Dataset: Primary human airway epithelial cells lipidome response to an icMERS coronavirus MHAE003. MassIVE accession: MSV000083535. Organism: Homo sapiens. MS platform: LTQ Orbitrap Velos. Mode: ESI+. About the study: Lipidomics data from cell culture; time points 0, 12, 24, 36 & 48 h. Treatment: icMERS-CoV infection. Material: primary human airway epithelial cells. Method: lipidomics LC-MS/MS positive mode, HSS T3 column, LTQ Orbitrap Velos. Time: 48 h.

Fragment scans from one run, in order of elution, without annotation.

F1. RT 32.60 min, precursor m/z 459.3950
442.4921/38  441.5339/100  440.7372/11  427.4956/5  425.6554/4  423.7211/9  404.2211/5  403.3547/82  402.4433/4  401.4317/20  400.4569/5  399.4431/6  357.4226/4  291.3480/8  203.2339/4  175.0817/12  149.1410/4

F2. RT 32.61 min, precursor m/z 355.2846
338.4156/26  309.3706/6  299.3153/71  297.3044/5  295.3383/16  285.3438/4  281.3436/14  271.3265/5  267.2023/8  243.2490/100  233.2486/29  201.2436/11  176.2163/9  175.1595/9  131.0932/35  113.0983/15  103.0705/17

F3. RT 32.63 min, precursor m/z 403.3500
386.0522/13  385.4163/100  239.2938/12  159.2017/14

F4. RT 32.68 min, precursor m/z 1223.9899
1207.7903/14  1179.9216/84  1138.0959/21  1113.6836/14  1036.0553/9  919.5298/13  917.8181/11  911.8877/97  910.7971/86  909.9406/44  879.8713/100  879.0006/72  877.7660/15  855.8120/12  824.8774/16  823.9272/11  804.8690/13  743.9078/12  626.6644/28  625.5891/12  611.7329/11  609.7584/11  595.6536/9  594.7726/21  593.6129/10  459.4426/16  341.3752/29  325.3503/18

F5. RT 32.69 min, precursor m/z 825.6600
807.8029/12  766.8761/5  640.7827/4  425.5224/54  424.5133/100

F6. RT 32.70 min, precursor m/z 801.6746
660.5212/5  616.4990/15  519.4416/16  515.6222/4  357.2674/4  283.0190/81  185.0768/5  184.0731/100  106.9504/4

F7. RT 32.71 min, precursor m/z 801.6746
801.6840/76  793.1416/7  784.8112/12  783.8616/100  765.7953/14  758.8699/5  757.7262/6  745.7119/6  743.8252/6  742.7496/12  741.5939/15  727.9777/5  714.7651/7  703.8353/7  689.7643/9  685.2288/7  660.7423/18  616.7039/80  615.6580/9  541.6641/8  520.7039/5  519.6156/12  517.4539/7  480.5721/7  479.5614/5  438.5285/5  283.1310/31  184.2276/16

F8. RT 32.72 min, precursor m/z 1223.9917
1208.3612/7  1206.8728/16  1206.0999/13  1178.8295/60  1177.3564/12  1166.0759/7  1122.9889/7  1085.1482/7  951.7290/8  939.9669/7  910.8444/93  909.8259/26  878.7963/100  877.8433/40  823.8260/20  822.9771/8  741.9024/7  626.6328/11  625.6741/37  610.6014/17  594.5938/20  593.8613/19  593.0222/9  570.5263/9  457.5343/6  341.3753/18  325.3678/6  309.3516/8

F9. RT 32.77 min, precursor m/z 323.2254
305.3755/100  295.2980/4  266.2402/5  265.3175/6  239.2831/10  165.1937/5  151.1337/7  123.0898/11

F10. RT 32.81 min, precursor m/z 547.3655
538.0340/4  530.5739/28  529.5876/100  528.6438/32  515.5923/22  514.5919/13  511.6144/6  501.5924/10  491.4687/12  490.4839/7  489.5357/18  487.5171/14  484.5292/4  459.3240/4  434.5185/16

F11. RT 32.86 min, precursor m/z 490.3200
434.2533/25  378.1907/100  377.1874/37  322.1284/26  321.1251/19  223.9783/11

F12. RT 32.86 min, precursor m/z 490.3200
473.5016/18  472.5756/7  435.0136/5  434.3943/100  433.4281/30  378.3399/8  377.3395/4

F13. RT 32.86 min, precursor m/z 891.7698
804.5607/23  491.2392/52  490.2428/7  489.2225/10  283.0206/5  185.0759/12  184.0732/100

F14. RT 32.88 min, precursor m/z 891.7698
891.7627/26  874.8594/10  873.8094/59  857.8268/10  855.7625/7  833.7369/4  832.8158/4  804.8839/20  706.7882/8  607.6413/100  491.3896/16

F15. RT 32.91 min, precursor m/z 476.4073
459.4250/22  458.5526/24  441.5320/4  420.4370/5  365.4279/6  364.4180/100  321.3936/17

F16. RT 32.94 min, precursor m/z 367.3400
307.3634/30  205.2581/26  199.2545/35  187.2321/45  161.1906/29  159.2090/100  149.1971/25  145.1376/68  135.1644/18  133.1763/48  123.1098/24  109.1200/23

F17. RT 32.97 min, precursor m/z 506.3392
497.7062/5  489.4402/40  488.5013/100  487.4984/14  478.5121/4  474.5155/8  471.4112/14  470.4669/6  464.5041/9  461.4990/6  460.5631/7  450.0072/14  448.5415/11  446.5098/9  432.6695/6  394.3838/8  393.4021/8  380.3988/4

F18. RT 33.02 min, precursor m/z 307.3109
290.2192/30  279.7728/33  263.1344/14  242.8637/100  233.9422/19  233.2931/21  223.2732/33  209.1575/21  171.9734/10  153.1657/32  149.0574/16  139.0463/31  123.1467/29  97.0887/28

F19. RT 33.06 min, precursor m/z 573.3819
564.6886/7  556.5848/25  555.6993/100  554.7454/60  545.7523/6  541.7237/6  538.5160/5  537.5851/13  530.7668/6  528.6942/7  527.9974/8  525.5206/7  517.5494/21  516.5469/10  515.5963/35  514.7725/14  513.5016/10  512.7622/5  511.7388/6  510.7899/6  509.7381/5  491.7368/8  455.1353/6  435.7344/7  425.7701/10  409.7024/7  292.3530/5  232.2271/5

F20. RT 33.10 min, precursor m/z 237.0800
195.0735/100

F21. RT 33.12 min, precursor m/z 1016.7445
999.9525/16  998.8844/5  359.3788/12  271.2829/5  228.0423/7  227.2654/100

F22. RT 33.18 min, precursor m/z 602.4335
585.5577/18  584.5880/30  583.7649/8  566.7056/4  557.6487/6  545.6429/4  544.6431/11  543.7063/4  542.5962/4  515.4902/100  490.5928/5  489.5598/11  486.3040/4

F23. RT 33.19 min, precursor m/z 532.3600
515.5612/31  514.5974/100  513.7255/28  504.5186/6  501.7473/8  500.5847/8  496.7403/13  491.7724/8  489.5263/19  488.4694/12  487.5959/24  486.6750/14  485.7664/8  476.5170/87  475.5767/30  474.5347/22  473.4406/15  472.4636/10  471.8412/9  470.5527/5  469.3141/20  447.4535/7  434.5049/7  420.4225/21  419.4703/9  406.4207/13  361.4458/5  342.3629/6

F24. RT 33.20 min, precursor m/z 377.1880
321.2692/100  265.2151/5

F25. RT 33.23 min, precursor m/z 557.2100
540.1509/100  538.5249/13  501.4556/4  472.3927/4  340.1125/7  183.1445/7

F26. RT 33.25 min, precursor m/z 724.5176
707.7443/14  706.7430/38  705.7914/10  681.7839/7  666.7504/6  665.7208/7  664.7644/6  663.8279/6  630.7368/100  626.7173/23  625.7571/38  600.8362/7  599.7939/12  199.2499/13  196.2185/18

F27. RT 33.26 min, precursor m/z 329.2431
329.2431/100  299.3138/13  298.3107/15  281.3031/1  280.3007/1  273.0676/1  195.0365/1  98.9843/3

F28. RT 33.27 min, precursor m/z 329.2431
312.3279/21  310.7860/31  300.2958/25  293.2178/21  287.2991/21  286.3596/10  283.3446/19  273.2952/100  272.3079/9  269.3055/31  259.3271/22  255.2587/44  253.1837/45  251.9608/8  251.1089/26  244.2289/15  243.2847/17  241.2326/25  230.2224/9  217.2500/39  209.2578/24  207.1432/20  189.0108/24  181.1969/13  171.1334/12  149.1893/7  137.1368/19  120.1195/7

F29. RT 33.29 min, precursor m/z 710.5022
692.7396/9  196.2245/100  195.0767/11

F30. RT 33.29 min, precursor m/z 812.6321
629.4732/6  627.5308/9  605.5496/27  207.9979/100  184.0732/33  120.9661/18

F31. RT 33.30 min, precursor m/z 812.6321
795.8734/11  794.7778/37  778.8687/6  769.7939/12  754.7448/13  753.7135/45  752.6465/7  751.6772/4  727.7457/13  725.7133/57  714.7948/26  710.7013/15  700.8600/8  692.7372/5  689.7750/6  671.8453/5  670.4012/4  645.8700/4  629.7474/6  627.7888/45  606.6407/4  605.7278/54  528.3790/4  515.4857/100  459.5163/4  454.3905/6  208.0584/42  184.1269/11

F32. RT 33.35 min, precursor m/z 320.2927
292.1973/52  291.1407/48  285.2775/25  265.2277/49  249.2929/100  194.0805/28  193.1439/28  177.2026/26  176.1945/47  175.1353/47  163.2062/46  150.1939/39  135.0195/43  121.1499/64

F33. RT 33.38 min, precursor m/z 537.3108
520.1224/100  518.7042/10  504.2578/31  481.6559/4  479.5202/5  283.3238/5  282.1430/9  281.1221/6

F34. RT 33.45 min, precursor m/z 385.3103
367.4378/16  366.4392/9  217.9590/6  217.1891/100  189.1710/10

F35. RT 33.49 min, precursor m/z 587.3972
570.5734/25  569.6420/100  568.6274/28  557.4760/8  555.5070/6  551.6046/17  544.9095/8  543.6128/7  542.6149/8  541.6007/10  531.5027/28  530.7295/7  529.6799/33  528.7218/12  527.5459/23  524.5779/10  515.4429/9  509.3096/7  505.3666/5  502.6584/13  499.6551/13  485.4726/9  475.5379/7  465.7271/8  461.6932/6  447.1660/8  431.7427/6  317.2954/6

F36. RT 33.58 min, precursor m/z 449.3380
431.5264/100  430.6757/9  393.3979/7  391.4392/17  389.4160/13  123.1389/6

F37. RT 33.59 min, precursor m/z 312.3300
294.3659/100  270.1886/14  195.2184/4  184.1890/4  137.1729/7

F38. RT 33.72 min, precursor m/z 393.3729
377.4508/100  320.3333/6  310.3494/8  309.3477/4  281.3290/11  150.1539/5

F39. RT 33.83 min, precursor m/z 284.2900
267.3305/100  244.1401/7  243.1812/27  242.2157/30  240.2711/18  224.2685/51  211.1676/6  209.2334/6  200.1629/8  187.2394/9  185.9355/6  183.2060/9  167.9300/7  166.8184/8  166.1207/36  165.0896/8  163.9144/7  137.9926/28  136.9617/9  126.0229/6  116.0396/7

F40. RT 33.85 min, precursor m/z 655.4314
643.9197/11  638.6606/72  637.6758/100  636.9222/37  627.6808/10  625.7553/9  623.6934/22  621.2229/17  610.7723/9  606.6146/15  599.3723/55  597.6674/51  596.4822/10  595.4775/50  592.7335/11  579.5643/15  577.9915/10  570.4808/34  567.5845/10  553.7373/9  543.7449/11  535.5913/9  511.3983/10  498.8752/11  479.4848/10  467.5359/11  465.5210/9  427.4704/9

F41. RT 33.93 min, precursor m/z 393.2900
376.3727/33  375.4456/100  374.4594/12  361.4463/5  337.3217/6  333.4104/7  317.3354/5  281.2592/53  280.2444/29  279.2658/12  263.3221/9  169.1971/5  168.1505/8  167.1176/4  165.1957/7  151.1027/27  150.0322/26  149.0524/34  137.1695/6  136.1606/5  123.1242/6  114.1459/10  113.1292/14  109.1215/7

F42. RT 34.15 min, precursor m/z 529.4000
511.5127/100  493.5339/6  484.9214/5  473.4471/78  471.4584/19  466.4659/5  447.5289/6  444.4409/7  412.6623/6

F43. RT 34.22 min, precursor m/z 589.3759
574.5088/5  572.6503/16  571.6659/100  570.7754/39  561.3263/7  557.6885/11  553.7097/8  553.0266/6  547.5856/10  545.6353/7  544.6144/23  543.3961/18  533.6179/20  532.6132/10  531.5722/34  530.6392/82  529.5687/58  528.7681/5  526.6855/18  515.5884/12  504.5531/13  501.6671/6  499.6956/6  489.5987/9  487.5828/6  486.6775/5  477.4900/13  476.5804/6

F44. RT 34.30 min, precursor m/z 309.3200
293.3478/17  292.2659/33  267.3111/50  263.3242/22  253.2700/100  251.3154/64  250.1954/15  247.2198/36  233.2937/33  223.2652/31  221.2656/27  207.9264/14  205.2164/15  166.0546/11  155.1326/24  153.9897/39  139.1576/46  107.1282/24

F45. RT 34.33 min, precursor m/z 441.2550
395.4819/28  386.2411/5  385.4291/100  384.7977/7  329.3427/5

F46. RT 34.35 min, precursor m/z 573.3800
556.6926/8  555.5880/100  554.7542/15  537.7059/4  531.5851/7  517.4755/17  516.6526/7  515.6570/9  514.8446/4  513.5981/7

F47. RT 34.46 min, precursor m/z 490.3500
473.5284/100  472.7148/55  455.4433/16  454.2812/5  434.4844/5  430.5244/4  399.3698/4  391.4832/6  329.3179/11  273.2682/21

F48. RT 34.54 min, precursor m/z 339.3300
311.3412/28  297.3313/8  293.3495/6  283.2775/100  281.3431/16  279.2986/16  269.3249/19  255.2831/30  253.2106/6  241.2697/25  237.2673/9  227.2712/30  225.2410/7  223.2672/5  213.1566/33  209.2606/7  207.2484/9  163.1837/8  157.1723/9  151.1811/13  137.1820/8  135.1208/9  121.1585/5  109.1405/14  85.0907/8

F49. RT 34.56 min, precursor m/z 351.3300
334.3278/50  306.3460/13  225.2609/72  211.2437/47  208.0974/13  207.2611/100  205.2630/21  183.2072/67  169.1789/29  155.1360/29  151.1901/72  141.1708/32  139.1170/26  137.1597/66  109.1348/45

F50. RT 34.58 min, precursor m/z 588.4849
571.6705/42  570.6812/100  570.0114/12  556.6565/13  553.7153/8  552.5015/9  545.5657/10  544.6182/6  543.5671/55  542.6326/7  540.4169/7  532.5779/4  530.6328/29  528.6093/14  527.9719/17  525.5137/13  515.6503/6  503.3943/21  500.8836/6  496.6736/4  483.6718/5  475.5027/10  466.8025/5  414.8022/5  323.2313/6  290.2578/6  227.2832/4  189.1693/5

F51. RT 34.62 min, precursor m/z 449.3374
432.4426/8  431.5309/100  419.4768/8  393.4270/8  391.4070/10  389.4219/15  123.0844/4
